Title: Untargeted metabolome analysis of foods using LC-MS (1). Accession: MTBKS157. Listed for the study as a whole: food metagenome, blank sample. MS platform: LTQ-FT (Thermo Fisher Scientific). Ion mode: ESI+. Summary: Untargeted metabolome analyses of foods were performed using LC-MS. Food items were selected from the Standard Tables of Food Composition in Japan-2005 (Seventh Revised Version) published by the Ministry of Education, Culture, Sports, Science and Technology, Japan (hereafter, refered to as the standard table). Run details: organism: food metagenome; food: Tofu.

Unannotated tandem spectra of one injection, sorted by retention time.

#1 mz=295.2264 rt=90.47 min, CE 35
277.1386 -> 2.1;
278.1516 -> 100.0

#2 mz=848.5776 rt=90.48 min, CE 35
396.9117 -> 7.5;
447.2309 -> 6.4;
672.5424 -> 6.2;
690.5410 -> 26.9;
727.1605 -> 13.2;
730.4478 -> 58.6;
743.1175 -> 7.0;
748.5172 -> 14.1;
762.6851 -> 5.8;
787.4373 -> 5.9;
794.5378 -> 18.8;
812.6446 -> 65.5;
830.3189 -> 69.9;
831.2317 -> 100.0

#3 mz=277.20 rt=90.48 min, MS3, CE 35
135.0416 -> 21.4;
149.1016 -> 35.0;
161.1051 -> 29.0;
163.1216 -> 26.9;
165.0941 -> 37.0;
173.1038 -> 17.8;
175.1013 -> 20.0;
179.1322 -> 36.7;
207.1383 -> 40.4;
221.1891 -> 23.3;
231.1966 -> 23.1;
235.1613 -> 28.1;
241.2682 -> 79.0;
259.1921 -> 100.0

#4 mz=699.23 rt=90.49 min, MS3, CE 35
269.2665 -> 5.4;
295.1780 -> 30.4;
313.3921 -> 26.0;
341.1801 -> 16.0;
373.3076 -> 55.0;
443.1483 -> 6.0;
473.4056 -> 6.0;
550.9860 -> 27.0;
595.3013 -> 100.0;
595.9402 -> 5.3;
652.4612 -> 15.5;
654.5675 -> 14.2;
655.3892 -> 20.4;
670.9015 -> 8.2

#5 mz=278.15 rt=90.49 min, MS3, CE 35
164.2008 -> 37.3;
165.5368 -> 35.5;
166.2833 -> 22.9;
172.1261 -> 30.9;
178.0777 -> 31.6;
180.1841 -> 37.3;
182.0392 -> 20.9;
204.0696 -> 24.4;
208.1903 -> 20.8;
222.1826 -> 21.3;
232.1968 -> 29.8;
236.2388 -> 48.5;
242.2132 -> 95.9;
260.3304 -> 100.0

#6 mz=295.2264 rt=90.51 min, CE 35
277.1641 -> 100.0

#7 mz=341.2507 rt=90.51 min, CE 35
169.0434 -> 3.4;
173.0686 -> 2.5;
187.1139 -> 4.6;
245.1228 -> 2.2;
295.1759 -> 3.0;
305.0404 -> 3.3;
323.3510 -> 100.0

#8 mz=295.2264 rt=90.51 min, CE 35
277.2635 -> 2.6;
278.1751 -> 100.0

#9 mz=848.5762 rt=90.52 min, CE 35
308.9600 -> 5.7;
690.3486 -> 36.8;
712.4791 -> 6.0;
719.4600 -> 10.1;
725.1474 -> 10.0;
727.5294 -> 10.6;
730.5714 -> 51.9;
748.5764 -> 16.4;
794.3278 -> 11.3;
812.0090 -> 8.3;
812.6203 -> 67.0;
829.5472 -> 25.6;
830.4924 -> 100.0;
831.5196 -> 74.5

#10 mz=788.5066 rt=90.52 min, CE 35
336.9641 -> 48.7;
338.9868 -> 22.4;
341.0725 -> 35.7;
388.1517 -> 31.7;
440.1337 -> 18.6;
476.0127 -> 43.8;
512.6753 -> 14.9;
630.3211 -> 71.5;
631.0826 -> 44.8;
652.3195 -> 27.2;
653.2346 -> 41.8;
755.4179 -> 78.2;
771.4606 -> 100.0;
772.4584 -> 13.3

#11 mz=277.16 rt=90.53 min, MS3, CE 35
135.0854 -> 26.8;
147.0612 -> 12.7;
149.1015 -> 25.6;
161.1646 -> 15.5;
163.1357 -> 25.8;
165.1148 -> 27.6;
175.1138 -> 17.8;
179.1567 -> 29.7;
207.1001 -> 25.5;
221.1644 -> 17.6;
231.1768 -> 26.2;
235.2174 -> 15.8;
241.2246 -> 57.8;
259.2119 -> 100.0

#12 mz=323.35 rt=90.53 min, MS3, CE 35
133.2509 -> 8.6;
157.1478 -> 12.4;
167.1610 -> 14.6;
169.0286 -> 40.0;
183.0748 -> 23.3;
197.1264 -> 9.8;
210.9393 -> 7.1;
221.1829 -> 10.1;
245.4341 -> 21.8;
247.2512 -> 12.0;
277.3013 -> 9.5;
287.1793 -> 10.2;
294.9621 -> 14.7;
305.3339 -> 100.0

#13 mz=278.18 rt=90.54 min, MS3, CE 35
150.0936 -> 11.3;
162.0342 -> 11.5;
164.1541 -> 15.8;
166.0842 -> 23.3;
172.1265 -> 10.9;
176.1254 -> 14.7;
180.1473 -> 20.7;
204.0910 -> 10.6;
208.0582 -> 23.1;
218.2603 -> 10.6;
222.2200 -> 12.2;
232.2941 -> 24.0;
242.2596 -> 49.3;
260.2092 -> 100.0

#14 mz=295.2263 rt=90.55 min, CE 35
277.1605 -> 100.0

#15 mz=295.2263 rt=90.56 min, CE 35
277.1783 -> 5.3;
278.2029 -> 100.0

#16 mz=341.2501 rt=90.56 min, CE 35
172.9299 -> 2.6;
187.0466 -> 2.7;
247.2544 -> 3.5;
295.1397 -> 2.6;
305.2907 -> 6.9;
323.2082 -> 100.0

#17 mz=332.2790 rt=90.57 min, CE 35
141.0090 -> 6.4;
193.1655 -> 9.4;
197.0088 -> 4.6;
199.0208 -> 4.2;
227.2056 -> 18.4;
234.0906 -> 7.7;
240.2817 -> 8.9;
257.9701 -> 4.2;
261.1982 -> 14.6;
269.1691 -> 5.0;
273.0873 -> 4.7;
279.2891 -> 100.0;
297.2112 -> 11.0;
313.9910 -> 35.7

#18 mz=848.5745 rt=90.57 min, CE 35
351.3922 -> 3.3;
417.4156 -> 3.7;
419.2238 -> 4.7;
537.3023 -> 4.0;
690.5939 -> 11.1;
705.3817 -> 6.5;
730.5878 -> 40.3;
750.5933 -> 7.2;
785.1082 -> 12.0;
794.4405 -> 15.5;
795.0615 -> 7.7;
812.6269 -> 19.7;
830.4428 -> 100.0;
831.3514 -> 69.1

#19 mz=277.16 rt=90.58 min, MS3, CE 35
135.1691 -> 14.6;
149.1084 -> 20.3;
163.1320 -> 32.3;
165.2095 -> 32.9;
175.1136 -> 13.4;
179.0494 -> 28.6;
181.1146 -> 10.8;
185.2536 -> 11.7;
207.1648 -> 26.1;
217.1684 -> 14.6;
221.0636 -> 14.0;
231.2484 -> 15.5;
241.2014 -> 51.7;
259.2410 -> 100.0

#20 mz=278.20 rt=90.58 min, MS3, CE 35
134.9648 -> 14.2;
135.8978 -> 10.0;
148.3978 -> 9.9;
150.1699 -> 27.2;
164.3180 -> 29.2;
166.0377 -> 26.5;
174.2271 -> 10.9;
176.1378 -> 20.9;
208.0938 -> 20.3;
218.1805 -> 19.0;
222.1211 -> 24.0;
232.1650 -> 19.2;
242.2717 -> 38.9;
260.3118 -> 100.0

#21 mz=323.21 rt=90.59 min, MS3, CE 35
143.0909 -> 11.8;
169.0758 -> 73.6;
183.1289 -> 62.0;
193.2417 -> 15.2;
197.0923 -> 37.6;
245.4757 -> 23.0;
247.3102 -> 21.9;
251.2806 -> 15.0;
265.1932 -> 16.1;
279.2844 -> 11.8;
281.3036 -> 18.4;
287.1123 -> 26.1;
295.3650 -> 25.9;
305.2820 -> 100.0

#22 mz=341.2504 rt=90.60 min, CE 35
142.9521 -> 2.2;
172.9177 -> 3.0;
187.0710 -> 2.9;
247.2674 -> 2.3;
295.1824 -> 3.0;
305.1760 -> 3.6;
323.3254 -> 100.0

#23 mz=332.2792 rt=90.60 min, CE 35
121.1234 -> 14.3;
189.0571 -> 13.5;
196.2406 -> 8.1;
227.1466 -> 13.4;
238.2082 -> 10.5;
249.1268 -> 17.6;
261.3270 -> 12.9;
282.9308 -> 16.8;
290.0888 -> 8.2;
297.0424 -> 21.5;
301.1941 -> 13.0;
314.2078 -> 100.0;
315.1526 -> 67.3;
320.2025 -> 10.9

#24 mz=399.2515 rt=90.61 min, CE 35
143.0356 -> 3.0;
198.9149 -> 24.4;
296.3087 -> 10.8;
299.0848 -> 100.0;
381.2909 -> 5.5

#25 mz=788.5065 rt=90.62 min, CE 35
437.5101 -> 12.3;
558.7449 -> 10.7;
594.5680 -> 19.0;
604.6490 -> 17.4;
612.7151 -> 27.8;
621.9308 -> 11.8;
630.2963 -> 20.7;
751.3987 -> 30.2;
753.3385 -> 76.0;
760.0672 -> 10.5;
763.8901 -> 17.5;
770.4600 -> 26.4;
771.3969 -> 100.0;
772.1923 -> 26.2

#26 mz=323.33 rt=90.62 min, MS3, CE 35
165.0587 -> 8.1;
169.1055 -> 49.8;
182.9214 -> 24.1;
197.1472 -> 24.4;
205.1246 -> 9.0;
209.2025 -> 8.2;
210.8687 -> 7.3;
245.3340 -> 8.1;
247.1861 -> 18.2;
265.3457 -> 15.8;
281.0440 -> 8.6;
287.1373 -> 16.2;
295.1990 -> 18.0;
305.2875 -> 100.0

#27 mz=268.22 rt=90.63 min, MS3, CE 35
212.1366 -> 100.0;
252.0516 -> 7.0

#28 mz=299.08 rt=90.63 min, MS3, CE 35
100.7462 -> 4.6;
198.9382 -> 100.0;
239.0425 -> 2.1;
243.2086 -> 2.7

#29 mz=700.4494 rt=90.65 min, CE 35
311.0945 -> 28.7;
382.9066 -> 16.2;
393.9618 -> 45.8;
395.3699 -> 59.9;
489.4161 -> 82.4;
512.3621 -> 20.5;
564.2830 -> 39.0;
577.8747 -> 37.2;
627.6110 -> 45.4;
655.5868 -> 41.0;
665.3284 -> 100.0;
681.8283 -> 75.4;
682.6909 -> 91.7;
683.6086 -> 90.5

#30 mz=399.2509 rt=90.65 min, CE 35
199.0576 -> 18.1;
299.1732 -> 100.0;
363.1927 -> 2.4;
381.2812 -> 5.1

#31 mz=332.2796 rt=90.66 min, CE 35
241.8511 -> 14.7;
253.9135 -> 94.0;
279.2809 -> 100.0;
316.1471 -> 32.2

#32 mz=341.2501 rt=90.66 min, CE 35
249.2681 -> 3.5;
301.1758 -> 4.4;
307.2758 -> 8.3;
325.1545 -> 100.0

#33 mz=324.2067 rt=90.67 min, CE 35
268.1602 -> 100.0

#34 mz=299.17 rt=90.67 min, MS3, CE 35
142.8325 -> 3.2;
198.9750 -> 100.0

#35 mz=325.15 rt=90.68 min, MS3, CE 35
94.5482 -> 6.8;
116.9420 -> 7.2;
120.9990 -> 9.8;
131.0594 -> 8.7;
170.1812 -> 2.2;
182.9926 -> 3.5;
195.0471 -> 10.5;
247.4672 -> 6.4;
249.4148 -> 7.4;
271.6027 -> 3.3;
283.2621 -> 2.5;
297.3367 -> 2.3;
307.1689 -> 100.0;
309.2149 -> 2.5

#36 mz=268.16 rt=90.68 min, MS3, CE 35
212.0744 -> 100.0;
252.2605 -> 8.4

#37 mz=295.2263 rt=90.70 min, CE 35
196.9879 -> 4.0;
211.1385 -> 2.2;
221.2025 -> 3.7;
237.2337 -> 4.2;
239.1371 -> 11.7;
261.0999 -> 3.1;
279.1961 -> 100.0

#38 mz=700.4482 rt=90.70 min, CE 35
359.2256 -> 33.9;
363.0319 -> 7.5;
373.4305 -> 9.7;
518.4707 -> 8.4;
520.9802 -> 8.0;
551.1747 -> 11.4;
595.2453 -> 8.3;
596.3426 -> 10.2;
653.5914 -> 9.1;
658.6344 -> 7.0;
665.6109 -> 8.1;
681.5118 -> 35.9;
682.7754 -> 25.2;
683.4691 -> 100.0

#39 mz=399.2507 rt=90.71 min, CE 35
198.9322 -> 30.3;
296.3691 -> 12.2;
299.1205 -> 100.0;
357.8923 -> 2.0;
381.3793 -> 4.3

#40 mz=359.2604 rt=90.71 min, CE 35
247.2591 -> 14.0;
251.1444 -> 22.9;
265.3090 -> 8.7;
313.1437 -> 2.8;
315.2928 -> 2.2;
341.2658 -> 100.0

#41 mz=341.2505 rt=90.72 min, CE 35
247.2637 -> 2.2;
301.2439 -> 3.5;
307.2091 -> 7.3;
325.1740 -> 100.0

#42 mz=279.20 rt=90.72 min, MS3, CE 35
149.0903 -> 17.3;
151.0574 -> 11.2;
165.1344 -> 11.8;
169.0479 -> 28.5;
174.8994 -> 10.5;
183.0789 -> 22.4;
187.1852 -> 10.1;
203.1808 -> 25.5;
221.1341 -> 69.1;
223.2341 -> 15.9;
233.1391 -> 10.3;
237.3425 -> 18.8;
243.2682 -> 22.9;
261.1467 -> 100.0

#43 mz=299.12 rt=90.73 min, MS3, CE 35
100.9085 -> 2.8;
199.0355 -> 100.0

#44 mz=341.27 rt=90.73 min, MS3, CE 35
135.0794 -> 18.2;
145.1057 -> 17.8;
149.0792 -> 43.1;
159.1500 -> 32.2;
163.2346 -> 25.4;
173.0696 -> 55.5;
177.2560 -> 17.6;
187.0017 -> 23.3;
233.2401 -> 83.4;
242.1519 -> 18.5;
247.3060 -> 75.5;
248.9197 -> 24.1;
251.3274 -> 100.0;
323.3923 -> 70.0

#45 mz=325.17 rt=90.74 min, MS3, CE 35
117.0660 -> 6.5;
130.8855 -> 5.1;
135.1922 -> 12.9;
136.8890 -> 5.8;
169.0645 -> 5.1;
171.1518 -> 5.4;
185.1620 -> 7.1;
228.8202 -> 5.6;
230.7786 -> 5.5;
247.2641 -> 21.7;
249.2510 -> 10.8;
289.2474 -> 4.7;
297.5340 -> 4.8;
307.2297 -> 100.0

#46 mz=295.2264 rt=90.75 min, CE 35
138.8544 -> 3.7;
153.0994 -> 2.1;
166.8891 -> 2.0;
183.1472 -> 2.3;
196.9605 -> 3.9;
221.2361 -> 7.2;
239.0996 -> 24.1;
277.3113 -> 5.4;
279.2071 -> 100.0;
280.0647 -> 2.6

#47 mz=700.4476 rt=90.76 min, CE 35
306.2442 -> 17.1;
315.2717 -> 11.4;
359.2028 -> 63.4;
403.9575 -> 15.1;
410.9815 -> 9.7;
532.9111 -> 10.0;
596.3926 -> 10.2;
638.2322 -> 11.5;
642.6945 -> 11.2;
651.1784 -> 11.5;
664.8975 -> 21.2;
665.6032 -> 18.1;
668.2636 -> 10.3;
683.3339 -> 100.0

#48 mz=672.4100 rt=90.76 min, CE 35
225.0180 -> 2.3;
373.1995 -> 11.2;
419.2676 -> 4.4;
550.8984 -> 11.1;
551.6624 -> 3.2;
653.2543 -> 13.0;
654.7155 -> 2.3;
655.3718 -> 100.0

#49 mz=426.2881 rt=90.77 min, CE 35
171.0142 -> 9.9;
174.1284 -> 7.1;
205.1214 -> 6.5;
263.0312 -> 10.5;
281.2592 -> 20.3;
295.0164 -> 9.5;
350.0261 -> 7.5;
355.0585 -> 29.3;
357.4061 -> 18.9;
381.1569 -> 9.4;
391.0023 -> 41.0;
394.2862 -> 20.5;
408.1687 -> 100.0;
408.8584 -> 12.3

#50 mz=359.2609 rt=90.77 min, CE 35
186.9516 -> 2.1;
225.1497 -> 3.2;
247.2801 -> 2.5;
251.2917 -> 17.8;
315.1306 -> 3.1;
323.3060 -> 2.5;
341.2604 -> 100.0

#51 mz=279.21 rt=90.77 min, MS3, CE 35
133.1238 -> 13.0;
151.1535 -> 13.7;
154.9490 -> 12.4;
169.0207 -> 15.6;
175.2337 -> 11.7;
183.0171 -> 17.7;
203.2870 -> 9.4;
205.2650 -> 10.1;
219.2831 -> 11.3;
221.2131 -> 48.3;
233.2288 -> 11.1;
237.1373 -> 25.8;
243.3341 -> 16.8;
261.1637 -> 100.0

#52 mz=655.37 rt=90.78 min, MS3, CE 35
223.0725 -> 8.3;
225.1799 -> 17.9;
235.0339 -> 19.2;
249.1484 -> 10.7;
269.2845 -> 12.0;
295.4618 -> 11.9;
373.3676 -> 49.8;
403.2337 -> 12.6;
417.0810 -> 7.4;
447.1229 -> 16.3;
549.1627 -> 24.7;
551.3818 -> 100.0;
567.2221 -> 12.6;
611.2739 -> 17.0

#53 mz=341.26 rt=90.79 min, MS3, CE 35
121.0301 -> 20.3;
132.9761 -> 16.7;
159.0277 -> 35.1;
172.8529 -> 41.2;
175.1483 -> 29.5;
186.4052 -> 26.3;
215.1696 -> 20.3;
233.2979 -> 95.8;
235.3309 -> 17.6;
247.2958 -> 38.6;
251.3350 -> 100.0;
257.3327 -> 18.6;
285.4253 -> 19.3;
323.2839 -> 60.6

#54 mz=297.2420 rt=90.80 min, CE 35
196.9798 -> 5.1;
211.1296 -> 2.0;
221.1831 -> 3.1;
225.1246 -> 2.2;
237.2845 -> 5.2;
239.0899 -> 15.5;
251.1846 -> 2.5;
261.1296 -> 3.9;
279.1098 -> 100.0

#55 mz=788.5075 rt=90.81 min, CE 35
374.6878 -> 39.6;
529.3917 -> 39.7;
542.3932 -> 27.8;
599.3420 -> 24.9;
630.5009 -> 21.5;
647.3676 -> 50.1;
652.5499 -> 58.3;
670.5901 -> 39.9;
692.8427 -> 27.5;
716.3989 -> 19.5;
727.9473 -> 51.6;
752.1190 -> 100.0;
752.7358 -> 38.5;
770.2770 -> 96.8

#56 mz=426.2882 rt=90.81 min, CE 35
130.9878 -> 9.8;
298.0765 -> 5.2;
315.2844 -> 12.1;
357.0444 -> 9.6;
360.2286 -> 2.5;
364.8997 -> 6.1;
386.0188 -> 4.7;
390.2049 -> 4.9;
390.9684 -> 41.0;
395.0731 -> 4.0;
396.0878 -> 3.8;
408.2809 -> 100.0;
409.4812 -> 5.5;
421.4381 -> 8.3

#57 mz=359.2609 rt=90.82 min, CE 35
133.1115 -> 3.3;
233.0876 -> 2.6;
247.1772 -> 10.1;
251.2776 -> 19.8;
315.1198 -> 4.2;
323.3644 -> 4.1;
341.3346 -> 100.0

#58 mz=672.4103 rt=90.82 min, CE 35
373.2494 -> 5.8;
416.8480 -> 2.4;
549.2664 -> 3.6;
551.2703 -> 15.6;
591.4312 -> 2.9;
637.1794 -> 2.5;
653.1747 -> 2.3;
654.6387 -> 13.0;
655.2472 -> 100.0

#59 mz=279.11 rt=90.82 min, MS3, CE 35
99.1104 -> 15.3;
109.0350 -> 13.5;
121.0569 -> 12.9;
130.9984 -> 9.4;
133.1691 -> 18.7;
183.0926 -> 29.3;
187.2487 -> 13.3;
203.0484 -> 12.0;
221.1852 -> 57.8;
222.0212 -> 10.2;
223.0530 -> 23.2;
237.0898 -> 40.7;
243.3955 -> 28.8;
261.1888 -> 100.0

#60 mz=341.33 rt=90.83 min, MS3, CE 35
123.1027 -> 14.0;
133.1724 -> 20.9;
149.0555 -> 8.7;
158.9669 -> 22.8;
163.2012 -> 17.4;
173.0757 -> 23.2;
187.0717 -> 30.4;
201.2025 -> 15.7;
217.0138 -> 11.5;
233.1319 -> 92.8;
247.3004 -> 41.1;
251.3353 -> 88.3;
273.3745 -> 8.3;
323.3240 -> 100.0

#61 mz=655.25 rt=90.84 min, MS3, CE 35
265.3639 -> 9.6;
295.2616 -> 6.8;
313.2921 -> 5.3;
373.1614 -> 34.1;
401.2022 -> 5.5;
417.2920 -> 18.1;
445.1540 -> 21.0;
459.0172 -> 10.7;
507.5706 -> 10.0;
533.2071 -> 5.4;
549.2624 -> 13.8;
551.2263 -> 100.0;
567.2510 -> 7.8;
611.4004 -> 12.5

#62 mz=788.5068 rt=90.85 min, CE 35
339.2921 -> 5.5;
353.3788 -> 5.0;
543.5342 -> 5.0;
612.5142 -> 26.9;
630.3269 -> 25.0;
652.4446 -> 28.5;
670.1829 -> 24.8;
703.6664 -> 4.0;
716.8973 -> 4.9;
734.5660 -> 10.7;
752.5054 -> 19.5;
758.7169 -> 7.3;
770.4961 -> 100.0;
771.3832 -> 7.7

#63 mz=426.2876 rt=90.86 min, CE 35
130.9306 -> 8.5;
143.9573 -> 7.7;
157.1480 -> 10.8;
253.1526 -> 7.5;
264.9378 -> 30.1;
315.0590 -> 9.4;
337.3699 -> 10.5;
338.8922 -> 14.3;
354.1730 -> 16.7;
357.2083 -> 8.8;
366.1040 -> 10.9;
389.9659 -> 17.2;
390.7109 -> 30.7;
408.2098 -> 100.0

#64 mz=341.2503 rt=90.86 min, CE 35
122.9750 -> 2.0;
247.1518 -> 2.5;
249.1977 -> 3.5;
301.2967 -> 4.4;
307.2042 -> 6.6;
325.2294 -> 100.0

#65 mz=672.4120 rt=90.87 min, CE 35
269.1735 -> 6.5;
417.4916 -> 4.5;
419.3303 -> 4.0;
447.4078 -> 3.0;
551.2168 -> 8.3;
567.2607 -> 2.4;
637.3445 -> 4.7;
655.1881 -> 100.0

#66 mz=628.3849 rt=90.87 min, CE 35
373.4475 -> 2.5;
507.2324 -> 13.2;
609.4606 -> 2.6;
611.2870 -> 100.0

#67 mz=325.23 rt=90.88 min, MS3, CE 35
95.0420 -> 35.3;
108.8833 -> 10.4;
123.2072 -> 7.7;
157.0780 -> 14.2;
169.1998 -> 10.3;
170.3079 -> 18.4;
181.0179 -> 7.7;
185.0115 -> 17.9;
207.0413 -> 12.5;
247.2581 -> 21.1;
249.1183 -> 10.9;
267.1486 -> 11.6;
294.9835 -> 10.1;
307.2395 -> 100.0

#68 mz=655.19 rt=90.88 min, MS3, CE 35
227.1371 -> 18.8;
251.2237 -> 16.5;
309.0413 -> 8.5;
360.1785 -> 19.0;
373.3219 -> 52.1;
408.2017 -> 9.6;
417.5052 -> 11.0;
445.1418 -> 9.1;
463.2039 -> 8.3;
489.4754 -> 32.2;
549.5738 -> 7.7;
551.4277 -> 100.0;
582.6777 -> 20.7;
639.6231 -> 26.7

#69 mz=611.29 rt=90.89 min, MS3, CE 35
225.2219 -> 13.0;
249.3283 -> 5.2;
251.4734 -> 31.7;
265.4930 -> 8.1;
269.0345 -> 11.9;
295.5002 -> 8.1;
313.1678 -> 19.5;
315.3301 -> 8.1;
329.2101 -> 10.4;
373.3375 -> 38.5;
417.2261 -> 37.3;
463.0367 -> 26.8;
489.1094 -> 12.5;
507.3917 -> 100.0

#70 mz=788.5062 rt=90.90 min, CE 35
471.6747 -> 9.7;
507.5659 -> 18.2;
603.6541 -> 7.7;
628.5109 -> 18.3;
629.8489 -> 60.5;
630.5915 -> 24.8;
639.0775 -> 19.9;
647.4948 -> 29.7;
652.4343 -> 16.5;
734.2511 -> 22.0;
752.2889 -> 100.0;
770.0081 -> 46.0;
770.6102 -> 52.8;
771.5761 -> 12.2

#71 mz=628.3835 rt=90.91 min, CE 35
373.1583 -> 2.1;
417.1872 -> 2.5;
507.2266 -> 16.3;
611.2669 -> 100.0

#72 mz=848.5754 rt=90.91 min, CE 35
355.6754 -> 6.9;
375.1488 -> 7.8;
461.3510 -> 7.4;
469.1529 -> 7.3;
595.3237 -> 6.6;
683.4622 -> 9.0;
690.5285 -> 19.3;
727.4279 -> 6.7;
730.4564 -> 27.0;
748.2745 -> 5.9;
794.6254 -> 26.7;
812.5422 -> 45.0;
830.5756 -> 100.0;
831.3842 -> 54.3

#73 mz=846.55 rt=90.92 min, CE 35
519.2356 -> 19.1;
606.3316 -> 28.7;
632.7324 -> 10.5;
637.4611 -> 6.7;
646.3430 -> 19.9;
688.5850 -> 17.7;
701.7299 -> 12.9;
706.4089 -> 53.8;
728.4630 -> 53.4;
746.4573 -> 83.0;
800.6803 -> 6.4;
810.4275 -> 39.1;
827.6186 -> 6.9;
828.5029 -> 100.0

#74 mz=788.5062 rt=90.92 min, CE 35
275.1565 -> 9.8;
490.4941 -> 10.2;
493.2484 -> 9.4;
604.5859 -> 17.1;
605.7897 -> 21.2;
617.2784 -> 10.9;
630.9544 -> 24.6;
631.6431 -> 14.8;
653.5495 -> 14.2;
671.1039 -> 11.1;
753.3913 -> 95.7;
770.7889 -> 63.5;
771.4720 -> 100.0;
772.2050 -> 19.7

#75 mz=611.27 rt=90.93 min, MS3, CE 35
183.4699 -> 7.0;
191.0077 -> 4.3;
224.9268 -> 6.4;
277.2838 -> 7.7;
311.1852 -> 3.7;
312.9950 -> 16.6;
373.1923 -> 14.0;
375.4194 -> 3.6;
385.0851 -> 2.4;
417.0967 -> 10.0;
463.0184 -> 5.6;
489.4188 -> 3.2;
507.2788 -> 100.0;
567.1286 -> 7.6

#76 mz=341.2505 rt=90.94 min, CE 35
187.0830 -> 2.4;
247.2493 -> 3.3;
305.2775 -> 4.4;
323.2664 -> 100.0

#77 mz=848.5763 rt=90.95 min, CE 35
372.7490 -> 27.2;
375.1196 -> 15.3;
415.1251 -> 11.0;
549.5466 -> 14.6;
620.6575 -> 42.9;
690.7643 -> 29.8;
707.3046 -> 17.5;
741.2099 -> 13.2;
743.5723 -> 44.1;
748.7900 -> 25.4;
794.7557 -> 12.1;
812.5796 -> 23.3;
830.4576 -> 35.0;
831.2939 -> 100.0

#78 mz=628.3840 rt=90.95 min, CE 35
507.2672 -> 16.0;
592.4836 -> 2.5;
609.5514 -> 3.5;
611.1674 -> 100.0

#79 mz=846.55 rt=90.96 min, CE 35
315.1335 -> 14.1;
361.0053 -> 14.5;
551.5510 -> 8.4;
566.2756 -> 30.0;
646.2790 -> 23.1;
688.3176 -> 6.9;
706.4578 -> 11.1;
709.7130 -> 4.4;
728.2948 -> 11.7;
746.5271 -> 100.0

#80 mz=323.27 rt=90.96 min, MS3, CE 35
106.8626 -> 8.2;
121.3438 -> 15.8;
142.9353 -> 9.1;
155.1459 -> 11.2;
156.9548 -> 8.7;
168.9387 -> 70.2;
183.0964 -> 100.0;
185.1424 -> 11.5;
197.2291 -> 18.9;
216.9743 -> 7.1;
247.3663 -> 46.9;
287.3158 -> 7.8;
295.1676 -> 28.8;
305.3698 -> 82.2

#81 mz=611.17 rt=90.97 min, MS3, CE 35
249.0270 -> 12.6;
250.8939 -> 7.0;
271.0193 -> 7.2;
294.8871 -> 23.7;
299.3604 -> 9.1;
313.4722 -> 5.5;
315.1909 -> 7.0;
357.1877 -> 22.0;
369.7019 -> 9.6;
373.2829 -> 17.4;
402.9414 -> 14.3;
507.3306 -> 100.0

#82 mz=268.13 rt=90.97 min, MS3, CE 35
184.0703 -> 2.7;
212.0593 -> 100.0;
252.0979 -> 7.4

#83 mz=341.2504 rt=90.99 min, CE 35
143.0357 -> 2.2;
169.0167 -> 3.3;
187.1007 -> 2.4;
247.2739 -> 2.8;
295.2772 -> 2.1;
299.3314 -> 2.3;
305.2779 -> 3.4;
323.3555 -> 100.0

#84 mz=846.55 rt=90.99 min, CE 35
553.6156 -> 8.0;
606.3268 -> 21.3;
646.4402 -> 66.9;
670.4077 -> 8.4;
688.3097 -> 24.2;
706.4171 -> 16.9;
710.4853 -> 8.3;
717.5905 -> 11.6;
728.4665 -> 51.4;
746.4446 -> 81.0;
810.3434 -> 28.9;
811.1525 -> 12.7;
827.2625 -> 8.0;
828.4820 -> 100.0

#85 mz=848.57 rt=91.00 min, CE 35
267.2433 -> 3.6;
295.2495 -> 6.3;
537.6326 -> 3.4;
690.5297 -> 32.1;
712.3520 -> 12.8;
727.4134 -> 4.0;
730.7448 -> 8.0;
743.1857 -> 5.9;
747.3956 -> 7.4;
789.4884 -> 16.1;
795.0893 -> 3.8;
812.6118 -> 26.8;
830.4770 -> 100.0;
831.4494 -> 44.5

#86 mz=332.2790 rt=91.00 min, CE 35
140.9253 -> 13.6;
152.0201 -> 5.6;
175.1814 -> 9.3;
183.1075 -> 16.8;
197.1928 -> 12.3;
241.8442 -> 10.4;
249.2025 -> 8.4;
261.2263 -> 21.3;
264.9615 -> 7.3;
279.2130 -> 69.5;
282.9460 -> 40.3;
297.1879 -> 11.1;
314.3408 -> 100.0;
315.1428 -> 30.2

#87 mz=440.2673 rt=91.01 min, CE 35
145.0799 -> 4.8;
225.0640 -> 5.8;
241.1137 -> 5.2;
261.1722 -> 10.6;
263.3085 -> 9.2;
346.2170 -> 6.1;
353.4203 -> 22.0;
370.0920 -> 4.8;
383.4315 -> 5.8;
391.1811 -> 6.0;
392.1480 -> 12.4;
403.3732 -> 11.1;
405.2300 -> 7.0;
422.3186 -> 100.0

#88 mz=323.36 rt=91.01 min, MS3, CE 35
133.2074 -> 14.6;
143.0137 -> 12.2;
167.3448 -> 13.6;
169.0281 -> 44.4;
177.0333 -> 11.4;
181.2209 -> 11.4;
183.1438 -> 81.6;
193.1721 -> 14.3;
197.2351 -> 35.2;
245.2905 -> 28.3;
247.2354 -> 19.3;
287.3125 -> 17.9;
295.4277 -> 20.0;
305.3090 -> 100.0

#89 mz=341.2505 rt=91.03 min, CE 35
143.0599 -> 2.1;
168.9436 -> 2.3;
173.0294 -> 2.1;
187.0623 -> 2.7;
211.0808 -> 2.9;
229.0645 -> 2.0;
247.0242 -> 3.2;
305.2938 -> 5.4;
323.2500 -> 100.0

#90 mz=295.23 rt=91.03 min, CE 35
277.2043 -> 100.0

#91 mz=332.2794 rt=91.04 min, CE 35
152.9316 -> 15.0;
163.1042 -> 13.6;
181.1520 -> 12.9;
252.8923 -> 16.1;
254.0986 -> 13.8;
256.1118 -> 19.8;
260.2038 -> 19.4;
279.1840 -> 42.4;
283.2102 -> 13.0;
287.0081 -> 8.9;
297.2494 -> 20.1;
301.1964 -> 46.6;
314.1490 -> 60.1;
314.9088 -> 100.0
